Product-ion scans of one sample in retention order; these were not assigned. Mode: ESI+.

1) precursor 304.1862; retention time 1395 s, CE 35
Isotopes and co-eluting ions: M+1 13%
<productMz>174.997 185.003 286.185</productMz>
<y>6 23 100</y>

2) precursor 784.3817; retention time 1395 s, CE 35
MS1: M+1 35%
<productMz>355.330 422.298 442.295 452.253 523.429 533.388 551.442 570.329 588.406 620.342 638.465 685.398 766.377 767.504</productMz>
<y>5 8 6 13 8 6 46 8 74 20 35 100 35 18</y>

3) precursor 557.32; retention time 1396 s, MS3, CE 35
<productMz>226.052 240.158 240.997 305.169 323.187 328.031 345.204 355.204 424.279 442.343 452.370 460.392 470.378 539.335</productMz>
<y>14 8 9 13 10 15 31 15 11 8 100 87 29 67</y>

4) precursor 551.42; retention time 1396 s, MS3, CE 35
<productMz>305.274 323.345 355.187 357.314 389.300 406.201 434.142 436.430 437.292 452.351 454.331 523.339 533.249 534.313</productMz>
<y>10 15 7 5 10 10 9 6 6 82 10 100 11 8</y>

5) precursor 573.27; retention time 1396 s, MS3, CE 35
<productMz>201.077 330.037 338.130 355.168 373.093 426.141 427.191 445.277 537.201 538.246 545.368 554.597 555.320 556.228</productMz>
<y>10 15 14 36 34 11 16 10 9 15 7 7 100 24</y>

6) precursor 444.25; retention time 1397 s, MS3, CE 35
<productMz>173.057 181.228 200.965 226.012 227.191 244.117 294.370 315.167 330.179 399.226 408.219 416.150 426.233 427.154</productMz>
<y>26 16 73 47 21 100 12 12 31 7 7 31 56 50</y>

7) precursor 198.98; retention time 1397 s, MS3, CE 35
<productMz>171.096</productMz>
<y>100</y>

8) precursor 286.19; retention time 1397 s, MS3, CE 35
<productMz>172.985 243.184</productMz>
<y>100 62</y>

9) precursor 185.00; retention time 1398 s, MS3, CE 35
<productMz>157.087</productMz>
<y>100</y>

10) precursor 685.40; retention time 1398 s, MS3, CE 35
<productMz>323.301 345.046 355.148 424.332 452.379 473.117 521.281 539.337 557.464 588.346 616.298 650.414 667.409 668.390</productMz>
<y>31 11 14 11 82 29 19 80 51 100 15 28 56 80</y>

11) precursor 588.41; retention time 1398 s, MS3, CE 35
<productMz>198.189 209.117 226.076 345.291 355.214 363.148 424.234 425.346 442.317 501.442 552.353 553.255 570.434 571.395</productMz>
<y>6 7 28 27 66 26 17 12 100 7 9 46 62 59</y>

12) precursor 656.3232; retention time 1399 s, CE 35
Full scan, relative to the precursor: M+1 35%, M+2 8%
<productMz>226.057 355.195 422.281 442.206 443.230 452.275 460.360 551.427 557.359 638.344 639.358</productMz>
<y>4 9 14 5 5 4 61 62 100 22 5</y>

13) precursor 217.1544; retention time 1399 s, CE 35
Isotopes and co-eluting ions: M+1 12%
<productMz>71.905 117.955 171.014 188.824 199.007</productMz>
<y>100 29 88 7 92</y>

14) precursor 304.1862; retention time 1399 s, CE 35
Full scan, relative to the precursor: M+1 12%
<productMz>185.010 286.189</productMz>
<y>24 100</y>

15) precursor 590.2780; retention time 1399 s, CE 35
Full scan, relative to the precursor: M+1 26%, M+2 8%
<productMz>261.160 330.177 355.076 372.229 373.137 390.198 426.089 427.261 444.148 555.296 556.343 571.556 572.515 573.324</productMz>
<y>27 8 21 25 9 35 9 11 51 34 11 15 74 100</y>

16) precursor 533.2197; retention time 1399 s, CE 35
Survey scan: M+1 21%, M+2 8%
<productMz>226.065 244.145 301.147 398.207 399.217 416.158 417.369 419.206 497.406 498.322 514.555 515.330 516.319</productMz>
<y>6 20 11 4 9 100 9 4 10 10 10 31 15</y>

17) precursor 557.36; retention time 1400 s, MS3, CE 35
<productMz>226.006 240.047 241.074 305.085 323.179 328.239 345.271 355.283 363.263 424.372 452.240 460.357 470.231 539.377</productMz>
<y>14 6 7 11 17 19 33 20 9 8 73 100 27 55</y>

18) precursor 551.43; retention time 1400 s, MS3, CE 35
<productMz>323.248 339.276 355.281 357.219 389.297 406.305 422.380 434.257 437.190 452.320 454.293 523.380 533.320 534.390</productMz>
<y>18 7 9 10 9 8 6 6 5 80 14 100 13 13</y>

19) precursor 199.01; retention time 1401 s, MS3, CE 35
<productMz>142.110 171.126</productMz>
<y>9 100</y>

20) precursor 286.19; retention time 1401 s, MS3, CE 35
<productMz>130.011 172.960 243.120 267.970</productMz>
<y>5 100 71 6</y>

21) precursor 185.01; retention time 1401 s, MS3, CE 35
<productMz>157.079</productMz>
<y>100</y>

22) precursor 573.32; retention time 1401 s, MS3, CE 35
<productMz>200.972 330.131 331.283 337.665 355.338 373.165 426.511 427.277 444.349 445.390 537.334 538.155 555.290 556.298</productMz>
<y>12 27 16 20 69 52 22 29 12 25 36 19 100 31</y>

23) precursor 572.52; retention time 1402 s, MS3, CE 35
<productMz>311.187 330.279 337.150 355.221 372.283 373.171 426.509 441.312 444.113 460.804 537.356 554.271 555.252 556.251</productMz>
<y>12 15 11 41 13 11 10 10 10 11 29 27 100 19</y>

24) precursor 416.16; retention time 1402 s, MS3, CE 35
<productMz>216.109 226.111 244.072 284.173 301.116 302.088 309.180 380.128 381.085 382.215 398.399 399.169</productMz>
<y>10 35 96 6 15 6 6 6 9 5 37 100</y>

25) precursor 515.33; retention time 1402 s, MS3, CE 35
<productMz>244.015 283.203 301.187 368.123 383.112 398.198 416.188 417.306 429.333 480.124 481.260 487.346 497.264 498.193</productMz>
<y>10 13 9 11 13 27 11 11 36 30 14 21 100 92</y>

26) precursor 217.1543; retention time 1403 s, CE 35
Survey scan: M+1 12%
<productMz>71.959 117.949 171.095 199.001</productMz>
<y>100 25 75 83</y>

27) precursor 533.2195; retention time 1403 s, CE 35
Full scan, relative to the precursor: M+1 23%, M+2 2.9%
<productMz>226.131 244.089 301.164 399.115 416.162 419.272 487.322 497.323 498.219 514.311 515.281 516.261</productMz>
<y>6 22 11 11 100 4 4 6 13 6 39 14</y>

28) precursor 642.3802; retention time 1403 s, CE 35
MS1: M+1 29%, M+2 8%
<productMz>309.255 327.300 399.202 442.300 509.347 527.257 598.393 624.443</productMz>
<y>11 99 16 30 42 34 4 100</y>

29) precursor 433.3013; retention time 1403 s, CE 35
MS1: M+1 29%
<productMz>245.027 263.086 302.294 314.114 328.245 341.278 397.393 414.747 415.371 416.255 417.928 421.036 423.845 426.671</productMz>
<y>16 50 12 20 14 13 13 12 100 20 31 19 66 18</y>

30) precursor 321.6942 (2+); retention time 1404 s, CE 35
<productMz>173.091 201.047 221.648 304.469 305.294 312.764 442.330</productMz>
<y>7 38 5 5 8 35 100</y>

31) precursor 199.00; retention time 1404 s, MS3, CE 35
<productMz>69.782 72.129 171.131</productMz>
<y>6 10 100</y>

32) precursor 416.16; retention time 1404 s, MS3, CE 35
<productMz>216.076 226.061 244.024 284.119 301.151 302.086 380.105 381.096 382.174 398.179 399.115</productMz>
<y>14 21 74 4 8 6 5 9 5 24 100</y>

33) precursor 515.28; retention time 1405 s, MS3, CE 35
<productMz>244.051 283.141 342.465 380.232 383.137 398.229 417.333 429.107 451.523 470.119 480.024 487.253 497.238 498.357</productMz>
<y>9 17 9 8 16 25 7 34 8 10 43 16 96 100</y>

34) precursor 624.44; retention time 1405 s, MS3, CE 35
<productMz>381.438 420.307 438.193 491.297 509.448 553.263 606.253 607.504</productMz>
<y>6 14 10 16 100 23 11 5</y>

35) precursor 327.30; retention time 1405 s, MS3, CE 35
<productMz>129.019 170.961 199.057 230.088 240.105 265.355 283.219 309.222</productMz>
<y>74 14 100 20 24 5 7 68</y>

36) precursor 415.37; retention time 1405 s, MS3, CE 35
<productMz>184.924 189.994 212.974 216.955 284.211 297.614 302.229 314.265 325.322 340.220 356.722 387.390 397.312 406.029</productMz>
<y>18 17 11 16 16 13 19 11 15 18 11 11 100 14</y>

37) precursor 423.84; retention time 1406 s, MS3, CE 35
<productMz>147.155 253.063 275.396 352.378 355.895 358.815 365.374 405.222 406.173 415.179</productMz>
<y>18 60 28 21 31 28 21 23 53 100</y>

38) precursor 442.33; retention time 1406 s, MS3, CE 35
<productMz>198.947 244.191 309.209 327.205 424.330</productMz>
<y>10 4 7 100 7</y>

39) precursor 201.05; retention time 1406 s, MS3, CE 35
<productMz>128.019 155.053 172.979</productMz>
<y>8 4 100</y>

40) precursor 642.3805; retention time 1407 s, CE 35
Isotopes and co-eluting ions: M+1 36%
<productMz>309.213 327.217 399.243 442.274 509.414 527.275 624.394</productMz>
<y>13 100 11 30 36 30 92</y>

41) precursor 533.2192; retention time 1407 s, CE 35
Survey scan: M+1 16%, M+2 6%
<productMz>226.098 244.099 301.121 399.197 416.163 487.283 497.260 498.296 514.474 515.321 516.314</productMz>
<y>6 25 11 9 100 4 8 14 9 35 12</y>

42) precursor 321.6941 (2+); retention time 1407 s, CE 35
<productMz>172.970 201.002 221.727 305.276 312.726 442.382</productMz>
<y>7 42 7 11 33 100</y>

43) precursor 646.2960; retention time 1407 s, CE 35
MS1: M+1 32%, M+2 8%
<productMz>513.353 514.389 531.367 628.431 629.341</productMz>
<y>16 7 100 4 8</y>

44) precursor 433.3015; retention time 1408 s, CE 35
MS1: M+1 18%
<productMz>217.238 245.156 262.998 300.218 314.161 328.131 389.037 397.349 415.233 416.185 417.341 424.303 425.019 426.981</productMz>
<y>13 13 33 22 33 16 18 12 100 13 12 28 22 21</y>

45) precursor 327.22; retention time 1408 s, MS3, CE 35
<productMz>129.094 196.084 199.085 230.248 240.245 265.231 283.169 309.183</productMz>
<y>84 6 97 23 32 14 10 100</y>

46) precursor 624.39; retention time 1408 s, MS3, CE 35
<productMz>381.218 420.268 424.274 438.261 491.517 509.405 553.435 606.527 607.385</productMz>
<y>4 12 4 15 14 100 15 7 7</y>

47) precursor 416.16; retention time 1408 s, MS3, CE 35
<productMz>216.013 226.062 244.098 283.865 301.119 302.139 380.181 381.146 398.350 399.151</productMz>
<y>11 30 83 6 6 11 11 11 49 100</y>

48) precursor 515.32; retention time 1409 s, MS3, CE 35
<productMz>243.767 355.181 383.268 398.156 401.196 416.162 429.262 452.086 470.301 480.222 481.365 487.312 497.297 498.270</productMz>
<y>8 7 18 32 8 18 46 8 7 26 24 12 87 100</y>

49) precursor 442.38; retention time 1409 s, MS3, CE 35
<productMz>129.029 198.967 244.148 309.112 327.264 424.374</productMz>
<y>7 8 6 6 100 5</y>

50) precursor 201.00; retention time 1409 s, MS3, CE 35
<productMz>154.940 173.062</productMz>
<y>4 100</y>

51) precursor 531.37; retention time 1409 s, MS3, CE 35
<productMz>513.339 514.417</productMz>
<y>100 42</y>

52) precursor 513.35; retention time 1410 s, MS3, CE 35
<productMz>212.234 214.172 242.106 254.201 255.149 272.244 357.253 417.661 426.599 453.335 454.346 467.695 495.209 496.315</productMz>
<y>16 31 100 15 61 67 28 13 14 41 12 11 36 61</y>

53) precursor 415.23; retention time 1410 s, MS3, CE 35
<productMz>187.157 211.527 213.068 231.124 241.306 286.056 297.431 302.109 314.034 326.391 328.286 330.132 396.771 397.476</productMz>
<y>18 29 55 18 13 11 22 15 18 16 40 38 56 100</y>

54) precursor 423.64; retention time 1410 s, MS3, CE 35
<productMz>264.139 292.403 329.787 336.608 369.246 373.244 389.519 407.372 408.119 412.340</productMz>
<y>27 25 45 12 27 40 30 100 96 12</y>

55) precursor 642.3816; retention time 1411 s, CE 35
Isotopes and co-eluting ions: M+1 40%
<productMz>309.180 327.210 399.239 442.376 509.422 527.376 624.438</productMz>
<y>12 99 14 29 40 34 100</y>

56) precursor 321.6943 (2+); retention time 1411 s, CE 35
<productMz>173.043 201.009 221.633 305.252 312.746 442.303</productMz>
<y>5 43 6 5 34 100</y>

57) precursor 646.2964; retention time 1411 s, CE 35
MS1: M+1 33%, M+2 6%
<productMz>513.376 514.357 531.358 629.497</productMz>
<y>16 5 100 7</y>

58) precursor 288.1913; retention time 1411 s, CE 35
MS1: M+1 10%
<productMz>198.997</productMz>
<y>100</y>

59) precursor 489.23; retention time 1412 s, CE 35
<productMz>232.110 244.194 258.039 260.159 262.195 342.108 355.113 372.134 426.328 453.728 454.341 470.409 471.337 472.299</productMz>
<y>5 5 7 17 6 11 21 6 16 11 20 19 100 42</y>

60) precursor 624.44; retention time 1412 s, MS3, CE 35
<productMz>381.302 420.388 438.146 491.498 509.362 553.443 606.478</productMz>
<y>5 14 8 11 100 29 13</y>

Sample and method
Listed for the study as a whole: food metagenome, blank sample
MS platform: LTQ-FT (Thermo Fisher Scientific)
Sample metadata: organism: food metagenome; food: Natto
Study: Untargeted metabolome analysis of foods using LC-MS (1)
